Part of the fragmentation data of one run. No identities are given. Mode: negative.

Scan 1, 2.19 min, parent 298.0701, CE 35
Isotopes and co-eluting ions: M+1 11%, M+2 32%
73.029   53.7
92.928   100.0
95.985   32.9
100.040   69.7
101.024   40.4
183.011   34.5
187.033   37.6
209.127   36.4

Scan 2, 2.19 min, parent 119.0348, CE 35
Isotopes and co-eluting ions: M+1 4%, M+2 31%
59.014   100.0

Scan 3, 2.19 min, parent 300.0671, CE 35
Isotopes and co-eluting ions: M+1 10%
55.002   29.3
92.927   100.0
94.924   67.1
98.030   25.8
102.972   29.8
138.980   29.3
152.952   27.4
161.095   28.6
241.045   26.7
243.972   26.0

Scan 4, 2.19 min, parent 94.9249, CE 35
53.285   95.7
58.057   94.6
60.531   100.0

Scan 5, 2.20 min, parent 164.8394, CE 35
51.027   22.4
69.034   22.1
104.117   24.8
121.029   68.6
148.176   26.6
164.836   100.0

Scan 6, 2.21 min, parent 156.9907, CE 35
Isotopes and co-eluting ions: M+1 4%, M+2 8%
59.014   100.0

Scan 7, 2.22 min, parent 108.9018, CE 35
56.381   77.1
59.282   84.6
67.072   92.5
74.896   82.3
95.296   76.7
96.087   79.7
96.569   81.5
98.550   100.0
102.702   79.2

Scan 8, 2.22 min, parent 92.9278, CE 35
59.013   81.2
65.014   100.0
72.606   60.3

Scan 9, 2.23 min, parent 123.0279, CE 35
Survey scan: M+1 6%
59.913   33.9
78.034   45.5
87.877   34.4
92.093   38.7
109.075   35.1
123.027   100.0

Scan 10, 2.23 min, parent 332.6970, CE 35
51.936   3.7
64.050   5.4
80.965   6.1
84.103   3.8
86.066   3.8
108.902   100.0
110.899   57.4
110.975   5.5
150.104   3.7
213.931   4.3

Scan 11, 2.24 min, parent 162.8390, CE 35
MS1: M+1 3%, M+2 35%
53.959   9.3
61.988   15.7
77.028   10.6
81.079   9.7
162.838   100.0

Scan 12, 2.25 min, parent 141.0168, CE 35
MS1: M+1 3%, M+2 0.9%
59.014   100.0

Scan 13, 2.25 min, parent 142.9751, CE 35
59.014   100.0

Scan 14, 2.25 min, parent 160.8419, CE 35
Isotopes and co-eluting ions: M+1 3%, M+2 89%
53.008   8.4
59.013   22.9
71.013   12.6
90.102   8.1
99.008   16.2
101.856   9.4
116.928   7.6
160.842   100.0

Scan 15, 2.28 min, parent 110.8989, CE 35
80.965   100.0
104.862   5.3
109.088   5.2
110.899   5.4

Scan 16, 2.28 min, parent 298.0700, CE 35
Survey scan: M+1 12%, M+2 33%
75.969   31.1
92.927   100.0
100.040   45.5
152.054   41.4
214.990   37.7
243.882   51.5
250.294   36.2

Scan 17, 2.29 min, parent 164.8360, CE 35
61.029   34.2
65.018   30.7
65.064   31.4
121.029   94.0
164.836   100.0

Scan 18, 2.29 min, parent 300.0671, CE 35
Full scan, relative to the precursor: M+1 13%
92.927   100.0
93.100   33.8
94.925   61.4
149.982   40.3
150.004   32.6
150.011   40.6
150.018   32.7
191.089   33.7
209.119   35.0
245.879   41.8

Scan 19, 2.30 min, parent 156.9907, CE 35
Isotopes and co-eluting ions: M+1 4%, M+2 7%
59.014   100.0

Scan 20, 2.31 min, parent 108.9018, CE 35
51.124   80.1
53.923   94.8
61.806   91.5
66.303   79.0
73.957   100.0
79.013   88.2
92.254   81.8
103.670   84.2

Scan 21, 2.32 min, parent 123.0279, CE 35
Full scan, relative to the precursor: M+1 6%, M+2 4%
61.771   85.0
63.240   98.0
92.019   96.1
117.230   100.0

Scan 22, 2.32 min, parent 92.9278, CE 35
54.069   49.2
59.013   67.2
65.014   100.0
79.031   44.2
90.954   47.7

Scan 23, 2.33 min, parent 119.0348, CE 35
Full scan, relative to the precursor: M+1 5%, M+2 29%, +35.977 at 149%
59.014   100.0

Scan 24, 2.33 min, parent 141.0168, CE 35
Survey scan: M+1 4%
59.014   100.0

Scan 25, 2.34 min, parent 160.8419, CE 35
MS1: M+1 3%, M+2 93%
59.013   30.8
71.013   15.1
94.940   9.6
99.008   18.1
155.200   10.1
160.842   100.0

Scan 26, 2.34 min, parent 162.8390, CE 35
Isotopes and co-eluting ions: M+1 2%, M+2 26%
61.988   11.6
66.007   10.4
68.031   10.1
71.917   9.2
84.066   9.9
89.107   10.5
120.966   11.3
140.009   10.8
162.839   100.0

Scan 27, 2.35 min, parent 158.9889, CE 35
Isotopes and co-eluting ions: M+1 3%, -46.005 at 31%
59.014   100.0
61.018   3.9
116.928   3.0
150.003   2.9

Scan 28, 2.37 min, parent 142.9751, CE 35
59.014   100.0

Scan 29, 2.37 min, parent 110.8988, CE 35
51.150   91.1
63.416   87.9
71.133   100.0

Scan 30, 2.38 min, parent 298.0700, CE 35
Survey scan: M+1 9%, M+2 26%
84.880   39.0
92.927   100.0
102.969   42.3
107.907   42.2
108.901   52.8
162.852   45.2
183.012   47.5
243.882   69.2

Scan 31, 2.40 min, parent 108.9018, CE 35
50.918   89.5
53.373   84.3
64.616   83.5
65.658   92.0
75.787   88.1
86.638   100.0

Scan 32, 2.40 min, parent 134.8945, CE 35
65.014   24.8
66.009   8.9
92.025   100.0
99.925   5.9
107.036   2.7
133.015   2.3
134.894   11.5

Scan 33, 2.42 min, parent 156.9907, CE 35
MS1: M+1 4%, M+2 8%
59.014   100.0

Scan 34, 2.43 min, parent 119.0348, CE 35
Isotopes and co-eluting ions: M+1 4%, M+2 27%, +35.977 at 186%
59.014   100.0

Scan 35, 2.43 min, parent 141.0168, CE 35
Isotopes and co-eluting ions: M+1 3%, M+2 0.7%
59.014   100.0

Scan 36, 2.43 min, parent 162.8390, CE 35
61.988   8.8
69.937   4.7
89.024   100.0
162.838   54.5

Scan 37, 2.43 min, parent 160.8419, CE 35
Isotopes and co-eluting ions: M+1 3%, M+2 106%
59.013   31.1
61.988   12.2
99.008   21.4
152.935   11.7
160.842   100.0

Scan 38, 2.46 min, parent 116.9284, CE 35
59.013   30.7
73.029   19.4
81.919   7.8
99.925   100.0
116.928   71.4

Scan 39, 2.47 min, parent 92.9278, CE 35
55.562   48.9
57.447   61.9
59.013   71.2
59.212   43.5
65.014   100.0
67.645   41.7
70.390   50.0
72.529   53.3

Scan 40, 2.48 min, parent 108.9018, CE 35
51.019   100.0
61.549   91.2
74.791   93.5
75.285   88.3
82.335   87.0
83.842   87.8
96.457   78.2
100.794   84.7
102.916   85.6
106.550   84.6

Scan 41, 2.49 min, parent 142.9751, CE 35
59.014   100.0

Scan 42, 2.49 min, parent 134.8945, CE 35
65.014   27.6
66.009   8.6
92.025   100.0
99.925   5.5
106.028   2.7
107.036   3.8
133.015   2.1
134.894   11.5

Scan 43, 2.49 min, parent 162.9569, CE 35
89.024   100.0
105.861   4.5
158.138   5.0

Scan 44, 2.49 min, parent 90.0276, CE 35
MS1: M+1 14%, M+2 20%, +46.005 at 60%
55.314   30.5
63.569   31.9
63.679   30.2
68.245   30.8
76.077   30.1
77.350   30.8
80.291   37.7
86.649   32.3
90.027   100.0

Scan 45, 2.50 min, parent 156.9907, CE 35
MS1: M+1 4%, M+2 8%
59.014   100.0

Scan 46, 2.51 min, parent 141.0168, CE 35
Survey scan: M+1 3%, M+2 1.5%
59.014   100.0

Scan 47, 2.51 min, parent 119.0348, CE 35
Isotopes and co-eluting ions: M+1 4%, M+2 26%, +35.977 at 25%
59.014   100.0

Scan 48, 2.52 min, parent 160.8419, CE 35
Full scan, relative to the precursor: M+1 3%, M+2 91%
59.013   27.4
61.988   10.8
74.980   12.3
78.076   13.3
89.055   12.1
101.060   11.4
138.057   12.8
138.979   11.5
160.842   100.0

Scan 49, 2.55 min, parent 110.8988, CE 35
53.354   88.3
57.510   80.0
60.721   83.0
72.482   90.1
76.739   100.0
78.398   95.5
97.471   87.7

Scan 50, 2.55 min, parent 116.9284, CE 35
59.013   25.5
73.029   19.0
99.925   100.0
100.966   8.2
116.928   66.9

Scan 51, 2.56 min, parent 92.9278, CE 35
62.579   90.1
63.430   85.8
64.181   84.3
65.014   100.0

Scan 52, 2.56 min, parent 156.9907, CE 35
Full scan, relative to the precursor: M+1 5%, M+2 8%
59.014   100.0

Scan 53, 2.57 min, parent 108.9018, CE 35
51.567   88.2
59.959   87.0
76.834   89.7
82.479   90.1
83.176   93.8
85.180   100.0
103.987   81.9
106.124   86.4

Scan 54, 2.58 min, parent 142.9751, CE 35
59.014   100.0

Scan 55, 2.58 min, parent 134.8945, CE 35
65.014   26.4
66.009   9.1
92.025   100.0
99.925   5.3
106.028   2.1
107.036   3.5
133.015   2.7
134.894   8.0

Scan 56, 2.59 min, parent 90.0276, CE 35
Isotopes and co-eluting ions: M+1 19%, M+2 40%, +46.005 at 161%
52.982   70.8
54.014   84.9
57.953   72.6
79.868   78.4
90.027   100.0

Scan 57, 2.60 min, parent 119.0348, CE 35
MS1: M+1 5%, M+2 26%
59.014   100.0

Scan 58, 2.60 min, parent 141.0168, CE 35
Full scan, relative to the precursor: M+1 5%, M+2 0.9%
59.014   100.0

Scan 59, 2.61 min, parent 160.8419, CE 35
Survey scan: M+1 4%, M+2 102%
57.973   12.0
59.013   29.5
66.044   11.1
76.090   11.3
87.008   21.7
160.842   100.0

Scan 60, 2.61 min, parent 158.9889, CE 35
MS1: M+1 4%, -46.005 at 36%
59.014   100.0
60.017   3.1
61.018   4.7
142.021   2.0
142.854   2.1

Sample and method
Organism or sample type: Vibrio cholerae
MS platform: Thermo Fusion Orbitrap
Study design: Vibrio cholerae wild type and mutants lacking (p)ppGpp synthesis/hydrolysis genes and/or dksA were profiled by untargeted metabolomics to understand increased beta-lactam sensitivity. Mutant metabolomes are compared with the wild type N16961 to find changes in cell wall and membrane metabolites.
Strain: N16961 background
Material: bacterial cells
Method: hilic neg
Sample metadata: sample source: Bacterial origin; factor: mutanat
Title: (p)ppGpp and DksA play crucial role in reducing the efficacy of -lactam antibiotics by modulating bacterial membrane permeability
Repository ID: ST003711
